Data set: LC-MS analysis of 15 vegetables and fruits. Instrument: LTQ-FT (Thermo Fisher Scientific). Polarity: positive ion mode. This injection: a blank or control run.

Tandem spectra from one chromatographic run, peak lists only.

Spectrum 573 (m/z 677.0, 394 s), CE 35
322.1(47.1), 370.7(20.6), 379.3(16.1), 427.4(19.3), 585.0(100.0), 588.3(22.9), 635.3(21.6), 658.9(14.7)

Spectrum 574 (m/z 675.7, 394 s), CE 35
336.5(40.5), 347.4(100.0), 355.3(34.2), 395.6(80.2), 445.4(90.0), 616.8(40.3), 654.1(37.1), 656.6(51.7), 657.7(47.8), 675.6(52.7)

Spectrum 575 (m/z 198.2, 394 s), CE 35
68.9(43.0), 80.9(58.7), 82.9(100.0), 92.9(43.2), 95.0(38.7), 97.0(77.2), 107.0(47.8), 110.9(29.3), 114.0(29.1), 121.0(52.1)

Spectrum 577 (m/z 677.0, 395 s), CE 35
310.4(33.8), 410.2(52.1), 503.5(50.6), 521.4(41.1), 536.3(53.2), 559.5(63.1), 564.8(41.7), 637.1(64.8), 653.4(36.0), 658.8(100.0)

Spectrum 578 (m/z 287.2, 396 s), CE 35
149.1(24.6), 177.1(18.0), 214.2(20.6), 225.0(36.5), 227.0(18.3), 241.0(20.7), 245.4(19.8), 259.1(22.5), 269.1(100.0), 273.0(17.6)

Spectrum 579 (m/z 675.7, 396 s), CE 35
253.9(54.7), 499.7(12.3), 614.2(26.0), 632.7(43.0), 633.7(58.0), 639.7(23.0), 640.8(19.1), 656.7(68.5), 657.7(100.0)

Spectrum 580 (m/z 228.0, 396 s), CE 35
186.8(100.0)

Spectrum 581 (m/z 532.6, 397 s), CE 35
216.0(6.9), 282.4(100.0), 283.5(16.6), 332.9(7.4), 365.0(5.0), 458.7(7.6), 491.9(15.6), 513.7(5.0), 515.3(13.5), 532.6(11.5)

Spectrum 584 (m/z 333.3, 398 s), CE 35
116.9(39.6), 140.8(27.7), 175.0(21.3), 193.0(100.0), 198.9(24.8), 257.1(20.7), 287.1(14.3), 291.9(16.8), 305.3(17.3), 315.1(31.5)

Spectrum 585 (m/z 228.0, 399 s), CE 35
186.8(100.0)

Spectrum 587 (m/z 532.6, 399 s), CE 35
233.2(7.0), 282.2(100.0), 475.5(6.1), 491.5(11.8), 512.2(9.9), 513.8(6.2), 514.7(20.1), 515.3(39.0), 518.0(7.9), 532.6(8.5)

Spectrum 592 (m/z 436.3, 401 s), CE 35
239.2(6.9), 278.8(8.6), 283.1(12.7), 296.5(5.4), 297.2(9.7), 391.3(32.4), 392.1(100.0), 395.7(17.7), 401.2(7.2), 419.5(15.3)

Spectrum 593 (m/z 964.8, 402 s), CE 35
479.4(34.3), 643.5(69.9), 848.6(90.6), 939.5(34.2), 944.5(100.0)

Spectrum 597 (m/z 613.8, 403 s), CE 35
176.9(16.7), 305.4(21.5), 306.2(39.1), 307.2(100.0), 308.1(14.3), 357.1(10.5), 415.3(24.2), 473.0(13.3), 551.8(13.1), 567.8(13.3)

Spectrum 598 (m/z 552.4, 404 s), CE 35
220.7(32.2), 312.6(38.8), 330.1(40.0), 331.7(35.8), 506.0(61.0), 507.2(71.0), 508.5(82.2), 510.9(45.4), 534.3(100.0), 535.0(32.9)

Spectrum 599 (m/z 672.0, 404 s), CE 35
234.7(82.0), 353.8(79.3), 455.0(93.9), 506.4(100.0), 539.3(85.7), 541.1(86.8), 610.1(97.4), 618.3(69.8), 644.6(76.7), 653.5(78.9)

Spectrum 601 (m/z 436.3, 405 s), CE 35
390.9(100.0)

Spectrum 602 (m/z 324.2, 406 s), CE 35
268.2(32.1), 269.2(100.0)

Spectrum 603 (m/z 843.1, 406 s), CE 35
353.0(25.4), 413.1(21.7), 762.7(64.3), 796.4(40.9), 806.6(100.0), 824.6(44.7)

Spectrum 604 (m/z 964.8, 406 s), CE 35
683.8(100.0), 924.4(87.5), 929.5(82.7), 941.1(82.0)

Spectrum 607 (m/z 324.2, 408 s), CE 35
268.1(32.9), 269.1(100.0), 307.3(4.5)

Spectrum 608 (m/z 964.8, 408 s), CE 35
595.5(24.1), 884.1(60.8), 894.2(37.9), 942.9(82.4), 950.8(100.0), 962.4(33.9), 964.7(27.7)

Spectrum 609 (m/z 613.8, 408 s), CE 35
306.3(43.7), 307.3(100.0), 308.3(30.2), 310.4(13.7), 349.1(16.9), 415.1(12.3), 428.1(9.2), 455.2(10.4), 467.4(9.2), 595.4(19.7)

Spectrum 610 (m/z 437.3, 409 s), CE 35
176.9(7.2), 235.3(6.7), 279.1(10.6), 295.5(6.7), 297.2(16.9), 378.4(9.8), 391.1(14.4), 392.1(100.0), 395.9(14.1), 419.7(21.8)

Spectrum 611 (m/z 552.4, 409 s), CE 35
208.1(31.6), 295.0(32.7), 299.4(49.9), 416.1(38.5), 475.4(33.6), 506.3(45.9), 507.3(35.9), 514.0(31.8), 514.8(62.6), 535.0(100.0)

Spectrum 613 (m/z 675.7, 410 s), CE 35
309.3(41.0), 337.2(60.8), 392.5(32.0), 468.6(100.0), 510.2(52.1), 561.7(44.3), 595.7(40.7), 616.5(52.4), 632.5(37.7), 675.6(40.7)

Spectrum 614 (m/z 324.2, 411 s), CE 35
213.1(4.1), 268.1(36.4), 269.1(100.0), 308.4(5.4)

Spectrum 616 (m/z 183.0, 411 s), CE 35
141.8(100.0)

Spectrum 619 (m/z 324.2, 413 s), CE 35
212.1(4.1), 268.1(100.0)

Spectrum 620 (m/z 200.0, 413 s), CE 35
158.9(100.0), 182.0(8.1)

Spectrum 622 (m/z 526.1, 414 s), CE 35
219.1(35.0), 283.2(27.6), 308.9(25.0), 323.0(25.5), 327.3(100.0), 367.0(65.8), 384.8(24.7), 385.4(33.6), 481.5(46.4), 508.8(25.2)

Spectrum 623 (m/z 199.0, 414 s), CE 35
80.9(37.8), 82.9(70.0), 92.9(30.0), 96.8(62.3), 99.9(26.9), 110.8(100.0), 120.9(40.1), 157.9(45.6), 163.0(26.6), 181.1(42.4)

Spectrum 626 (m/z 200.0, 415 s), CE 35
158.9(100.0), 181.8(4.9)

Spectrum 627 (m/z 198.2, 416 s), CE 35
68.9(40.5), 80.9(44.1), 82.8(95.0), 92.9(40.7), 94.8(58.0), 96.8(100.0), 107.0(37.5), 110.9(28.1), 113.9(30.7), 120.9(36.6)

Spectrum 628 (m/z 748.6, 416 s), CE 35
685.2(52.1), 686.6(42.3), 703.0(66.4), 729.5(100.0), 731.8(17.7), 748.5(31.6)

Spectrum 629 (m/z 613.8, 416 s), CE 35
305.2(24.1), 306.3(72.5), 307.4(100.0), 349.3(83.1), 396.9(52.6), 455.1(52.5), 568.6(42.5), 577.2(40.8), 595.2(28.4), 613.8(43.1)

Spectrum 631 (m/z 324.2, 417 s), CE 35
268.1(100.0)

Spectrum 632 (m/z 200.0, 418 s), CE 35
158.9(100.0), 181.9(9.4)

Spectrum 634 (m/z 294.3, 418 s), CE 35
249.0(100.0), 252.8(6.8), 253.8(9.2), 276.3(5.3)

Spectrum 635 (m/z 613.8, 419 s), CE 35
239.0(24.1), 305.4(65.8), 306.5(35.7), 307.2(100.0), 308.4(22.8), 320.4(19.2), 455.1(14.8), 585.8(16.3), 595.4(15.5), 613.5(15.9)

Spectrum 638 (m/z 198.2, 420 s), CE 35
68.9(31.5), 80.9(43.3), 82.8(100.0), 92.9(28.3), 94.9(34.4), 96.9(81.7), 99.7(30.4), 107.0(41.9), 111.0(28.9), 121.0(35.9)

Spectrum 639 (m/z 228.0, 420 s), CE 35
186.8(100.0)

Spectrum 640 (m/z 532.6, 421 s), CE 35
282.3(100.0), 283.4(17.0), 309.1(6.7), 405.9(7.6), 424.1(9.5), 440.2(6.5), 460.6(18.9), 502.0(9.3), 515.2(11.8), 532.8(10.7)

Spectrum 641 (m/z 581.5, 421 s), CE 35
175.2(34.7), 338.1(22.8), 487.5(21.9), 537.2(34.6), 539.8(55.1), 540.6(21.4), 543.3(26.1), 562.9(100.0), 563.9(83.3), 581.7(22.9)

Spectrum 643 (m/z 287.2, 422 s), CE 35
149.0(17.4), 163.0(21.4), 198.9(28.2), 224.9(27.6), 241.1(15.2), 245.7(44.5), 259.1(24.0), 263.8(19.3), 269.1(100.0), 281.1(19.9)

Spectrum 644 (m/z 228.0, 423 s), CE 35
186.8(100.0), 210.0(5.2)

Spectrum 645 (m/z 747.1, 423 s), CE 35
381.2(23.8), 449.1(28.0), 455.1(41.8), 588.1(19.6), 641.2(26.7), 700.7(83.8), 710.8(26.2), 727.2(17.2), 729.4(21.0), 747.5(100.0)

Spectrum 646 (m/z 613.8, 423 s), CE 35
285.1(7.4), 305.1(8.1), 306.3(42.7), 307.4(100.0), 349.4(7.2), 455.5(10.5), 510.8(7.2), 572.6(8.4), 585.6(8.6), 595.5(11.2)

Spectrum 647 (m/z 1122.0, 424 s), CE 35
666.1(14.3), 778.1(6.1), 791.1(4.1), 878.0(37.5), 879.2(8.4), 890.0(24.0), 891.1(6.9), 989.9(100.0), 990.9(21.8), 1121.9(58.7)

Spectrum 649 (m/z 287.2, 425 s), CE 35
199.2(25.8), 203.1(14.1), 213.1(15.3), 225.0(20.9), 227.0(15.0), 231.3(13.0), 242.2(13.8), 245.2(17.9), 259.3(25.3), 269.2(100.0)

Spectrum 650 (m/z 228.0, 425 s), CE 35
186.9(100.0)

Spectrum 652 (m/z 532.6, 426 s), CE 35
282.4(100.0), 283.4(49.2), 336.0(8.1), 379.4(9.4), 392.4(11.7), 452.7(9.2), 492.0(9.4), 514.5(11.3), 515.4(9.1), 520.2(20.2)

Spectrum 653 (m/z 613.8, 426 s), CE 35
177.3(10.7), 197.0(17.1), 262.8(11.4), 306.2(64.6), 307.4(100.0), 309.1(12.3), 415.4(13.5), 455.2(40.9), 567.8(17.2), 596.1(17.2)

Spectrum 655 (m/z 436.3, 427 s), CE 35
390.9(100.0)

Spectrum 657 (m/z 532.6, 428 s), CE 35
276.0(6.1), 282.3(100.0), 283.4(10.3), 398.3(8.9), 403.5(19.0), 459.2(11.6), 514.6(5.9), 515.2(16.0), 516.8(9.8), 532.7(28.1)

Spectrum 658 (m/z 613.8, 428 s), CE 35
305.5(74.3), 306.2(36.9), 307.4(100.0), 308.3(46.3), 349.5(54.6), 352.9(34.5), 371.2(29.3), 492.9(34.8), 569.7(30.8), 596.5(35.9)

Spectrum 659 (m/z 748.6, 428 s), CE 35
387.5(69.3), 592.7(40.9), 621.4(100.0), 668.9(32.8), 686.6(34.9), 711.4(37.3), 712.1(33.4), 729.3(70.1), 731.2(90.2), 739.4(45.4)

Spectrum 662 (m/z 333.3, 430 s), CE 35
117.0(40.3), 138.9(15.5), 140.9(25.2), 174.7(14.0), 193.0(100.0), 198.7(30.6), 256.5(24.0), 291.9(23.1), 305.3(11.0), 315.0(43.2)

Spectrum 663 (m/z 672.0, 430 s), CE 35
221.0(38.8), 223.2(58.4), 351.3(38.6), 359.0(37.0), 463.1(47.9), 508.0(38.6), 595.0(45.3), 610.4(48.5), 653.8(61.2), 663.6(100.0)

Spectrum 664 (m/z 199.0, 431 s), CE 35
68.8(47.1), 81.0(30.8), 82.8(89.8), 92.9(37.0), 97.0(56.8), 106.8(33.1), 111.0(100.0), 121.0(37.3), 158.0(35.7), 181.0(45.5)

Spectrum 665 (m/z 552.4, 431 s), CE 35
179.3(71.8), 227.4(100.0), 256.9(52.7), 314.2(68.3), 343.2(50.5), 371.1(54.8), 506.2(75.2), 510.6(59.4), 523.5(91.1), 534.9(63.9)

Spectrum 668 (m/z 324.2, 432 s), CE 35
268.1(29.1), 269.1(100.0), 307.1(5.5)

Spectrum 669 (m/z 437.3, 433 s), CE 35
239.1(5.4), 279.1(8.2), 285.0(5.6), 392.1(100.0), 395.9(7.2), 401.1(4.9), 419.1(5.4)

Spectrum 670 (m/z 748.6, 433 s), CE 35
243.3(26.2), 616.7(15.1), 621.8(61.0), 659.2(9.4), 714.8(8.1), 721.6(14.4), 729.7(100.0), 748.4(41.1)

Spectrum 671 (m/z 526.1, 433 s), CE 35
309.2(64.5), 326.9(73.1), 341.1(92.3), 367.2(70.2), 385.4(100.0), 423.6(52.9), 447.0(83.1), 484.6(75.1), 485.3(80.2), 505.4(90.9)

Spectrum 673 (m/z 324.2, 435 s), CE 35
213.1(4.3), 268.1(22.7), 269.2(100.0), 307.1(6.1), 308.4(4.2)

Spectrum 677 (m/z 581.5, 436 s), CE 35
212.9(20.5), 279.0(30.9), 313.6(19.8), 315.1(23.3), 381.8(22.2), 391.0(23.2), 407.2(30.7), 539.5(100.0), 563.0(54.6), 563.8(34.7)

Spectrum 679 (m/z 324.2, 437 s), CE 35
268.1(29.0), 269.1(100.0)

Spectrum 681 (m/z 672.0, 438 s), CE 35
301.2(24.3), 411.0(20.3), 455.2(41.1), 513.2(61.4), 598.7(33.3), 625.5(33.4), 630.9(100.0), 653.6(27.8), 654.6(21.5), 671.6(27.3)

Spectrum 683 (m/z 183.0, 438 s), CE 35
141.8(100.0)

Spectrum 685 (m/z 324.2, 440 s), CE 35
268.1(100.0)

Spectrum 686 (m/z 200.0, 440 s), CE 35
158.8(100.0), 181.9(5.3)

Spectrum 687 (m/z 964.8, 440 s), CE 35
581.7(37.1), 917.8(64.1), 920.5(28.8), 921.8(100.0), 939.0(72.6), 944.2(60.1), 948.0(69.5)

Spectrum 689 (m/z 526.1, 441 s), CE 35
221.0(73.4), 237.3(49.3), 279.2(76.8), 327.2(78.1), 366.8(53.9), 385.3(85.1), 485.6(48.3), 505.7(55.0), 508.0(54.2), 509.1(100.0)

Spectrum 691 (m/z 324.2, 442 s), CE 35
268.1(100.0)

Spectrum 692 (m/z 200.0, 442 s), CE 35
158.9(100.0), 181.9(5.6)

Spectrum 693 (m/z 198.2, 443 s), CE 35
68.8(57.2), 80.9(70.2), 82.9(100.0), 93.0(52.3), 94.9(40.0), 97.0(95.2), 99.9(35.6), 106.9(49.7), 110.8(46.9), 120.9(47.2)

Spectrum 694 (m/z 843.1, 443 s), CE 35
799.4(75.8), 820.6(69.6), 824.9(100.0)

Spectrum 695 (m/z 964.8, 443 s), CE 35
683.8(54.5), 904.6(18.6), 964.8(100.0)

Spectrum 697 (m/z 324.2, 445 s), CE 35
268.1(100.0)

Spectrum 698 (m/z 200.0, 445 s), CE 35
158.8(100.0), 182.0(6.4)

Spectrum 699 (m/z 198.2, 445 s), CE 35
68.9(43.2), 81.0(42.2), 82.9(91.7), 92.9(40.9), 95.0(51.1), 96.9(100.0), 99.9(34.6), 107.0(54.6), 111.0(42.6), 121.0(52.7)

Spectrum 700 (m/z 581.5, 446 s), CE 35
270.9(16.8), 314.5(22.1), 368.1(52.7), 516.7(23.0), 524.4(23.1), 535.9(24.2), 540.2(18.6), 562.6(100.0), 563.5(27.5), 571.8(18.8)

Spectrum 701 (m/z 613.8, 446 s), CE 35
264.6(31.8), 305.2(70.4), 306.2(28.4), 307.5(100.0), 308.5(38.9), 309.4(23.3), 397.1(22.5), 584.7(20.7), 595.4(18.3), 597.0(19.2)

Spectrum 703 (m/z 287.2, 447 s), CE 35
149.1(13.8), 163.1(11.6), 167.0(8.8), 199.2(23.9), 213.2(10.3), 224.9(13.1), 229.2(10.2), 245.2(16.1), 246.0(10.8), 269.1(100.0)

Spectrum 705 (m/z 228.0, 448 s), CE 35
186.8(100.0), 210.1(4.6)

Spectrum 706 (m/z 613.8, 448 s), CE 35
221.3(12.7), 305.3(33.2), 307.4(100.0), 349.1(23.2), 455.2(29.0), 544.2(9.8), 550.5(9.5), 568.5(22.8), 595.5(9.5), 596.2(39.5)

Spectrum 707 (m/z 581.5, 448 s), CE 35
279.0(58.6), 298.2(54.2), 338.6(36.3), 503.0(38.2), 505.5(43.8), 519.2(42.9), 536.1(42.6), 546.1(43.9), 564.2(80.7), 570.9(100.0)

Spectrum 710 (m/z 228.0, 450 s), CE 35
186.9(100.0)

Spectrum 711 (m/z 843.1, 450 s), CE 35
518.4(65.2), 535.5(19.8), 784.7(100.0), 815.1(21.9), 825.4(45.7)

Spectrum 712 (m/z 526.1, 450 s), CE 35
216.9(42.0), 283.2(71.7), 300.9(57.3), 327.3(45.8), 367.2(100.0), 378.3(39.4), 385.1(87.0), 458.8(48.5), 508.3(91.0), 509.4(78.5)

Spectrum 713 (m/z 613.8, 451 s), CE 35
221.1(31.2), 289.0(21.7), 305.4(23.8), 306.3(32.6), 307.5(100.0), 308.6(16.1), 352.9(25.6), 455.2(77.4), 567.8(25.7), 595.7(38.6)

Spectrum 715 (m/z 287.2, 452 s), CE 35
111.0(15.1), 149.0(19.3), 163.1(32.6), 172.8(14.1), 187.0(15.6), 199.0(21.8), 225.0(33.9), 231.0(24.2), 259.1(21.4), 269.2(100.0)

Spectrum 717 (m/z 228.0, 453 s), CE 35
186.9(100.0), 210.0(6.2)

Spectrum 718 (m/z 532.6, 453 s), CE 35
282.3(100.0), 283.2(18.2), 367.6(10.4), 379.7(6.4), 433.8(4.6), 496.6(4.5), 514.0(4.1), 514.9(33.5), 532.8(20.6)

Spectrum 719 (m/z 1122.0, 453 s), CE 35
766.2(13.1), 778.0(24.0), 790.0(6.6), 878.0(19.1), 879.1(8.2), 890.0(30.4), 970.2(7.2), 990.0(100.0), 990.9(22.7), 1121.9(47.7)

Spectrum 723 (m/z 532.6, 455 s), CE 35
282.3(100.0), 283.4(10.2), 307.9(6.1), 322.6(8.6), 434.6(9.8), 458.9(6.6), 485.8(11.8), 500.2(9.2), 515.4(7.3), 532.5(15.2)

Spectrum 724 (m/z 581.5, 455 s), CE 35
310.9(46.9), 399.3(50.7), 465.2(32.7), 510.7(30.3), 519.9(44.8), 535.4(50.5), 539.8(30.6), 541.0(49.3), 551.3(98.2), 563.0(100.0)

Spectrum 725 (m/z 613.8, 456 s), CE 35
305.2(100.0), 306.3(37.5), 307.2(56.2), 309.4(16.0), 352.8(10.5), 355.6(10.2), 463.4(13.9), 553.5(13.1), 567.7(25.5), 613.8(25.2)

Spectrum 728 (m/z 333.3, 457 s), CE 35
116.9(25.9), 139.0(8.6), 140.8(25.8), 193.0(100.0), 198.6(14.7), 227.2(16.3), 235.1(12.8), 257.0(16.7), 292.0(12.0), 314.9(40.8)
